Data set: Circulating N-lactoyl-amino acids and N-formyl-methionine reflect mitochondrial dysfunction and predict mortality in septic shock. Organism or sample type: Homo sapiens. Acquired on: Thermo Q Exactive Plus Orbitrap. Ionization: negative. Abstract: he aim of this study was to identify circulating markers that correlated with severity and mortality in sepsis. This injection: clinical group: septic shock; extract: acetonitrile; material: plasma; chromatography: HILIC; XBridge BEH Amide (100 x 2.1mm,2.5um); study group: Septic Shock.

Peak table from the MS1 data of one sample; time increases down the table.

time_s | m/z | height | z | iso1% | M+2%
183 | 152.046 | 3.2e4 | - | - | -
183 | 282.252 | 3.1e4 | - | - | -
185 | 94.981 | 5.2e5 | - | - | -
185 | 156.991 | 2.5e5 | - | - | -
185 | 124.002 | 2.3e5 | - | - | -
185 | 159.103 | 1.7e5 | - | - | -
185 | 99.007 | 1.1e5 | - | - | -
185 | 200.033 | 7.9e4 | - | - | -
185 | 135.012 | 6.7e4 | - | - | -
185 | 181.010 | 4.5e4 | - | - | -
185 | 148.983 | 4.5e4 | - | - | -
185 | 146.966 | 4.2e4 | - | - | -
185 | 263.029 | 3.7e4 | - | - | -
185 | 260.060 | 3.4e4 | - | - | -
185 | 176.984 | 3.3e4 | - | - | -
185 | 206.018 | 2.9e4 | - | - | -
186 | 116.929 | 3.6e5 | - | - | -
186 | 100.986 | 3.9e4 | - | - | -
187 | 427.114 | 5.3e5 | 1 | 17 | 31
187 | 306.058 | 1.2e5 | - | - | -
187 | 135.056 | 1.1e5 | - | - | -
187 | 192.990 | 1.0e5 | - | - | -
187 | 144.967 | 9.3e4 | - | - | -
187 | 236.010 | 8.8e4 | - | - | -
187 | 443.089 | 5.9e4 | - | - | -
188 | 368.117 | 4.7e5 | 1 | 23 | -
188 | 197.808 | 3.6e5 | - | - | -
188 | 613.225 | 3.1e5 | 1 | 30 | -
188 | 239.009 | 1.7e5 | - | - | -
188 | 119.947 | 1.4e5 | - | - | -
188 | 303.083 | 7.2e4 | - | - | -
188 | 195.087 | 5.8e4 | - | - | -
190 | 286.925 | 8.1e5 | - | - | -
190 | 213.017 | 6.9e5 | 1 | 6 | 26
190 | 195.811 | 2.8e5 | - | - | -
190 | 252.946 | 1.6e5 | - | - | -
190 | 167.837 | 8.5e4 | - | - | -
190 | 425.121 | 7.0e4 | - | - | -
190 | 134.047 | 6.5e4 | - | - | -
190 | 186.056 | 6.5e4 | - | - | -
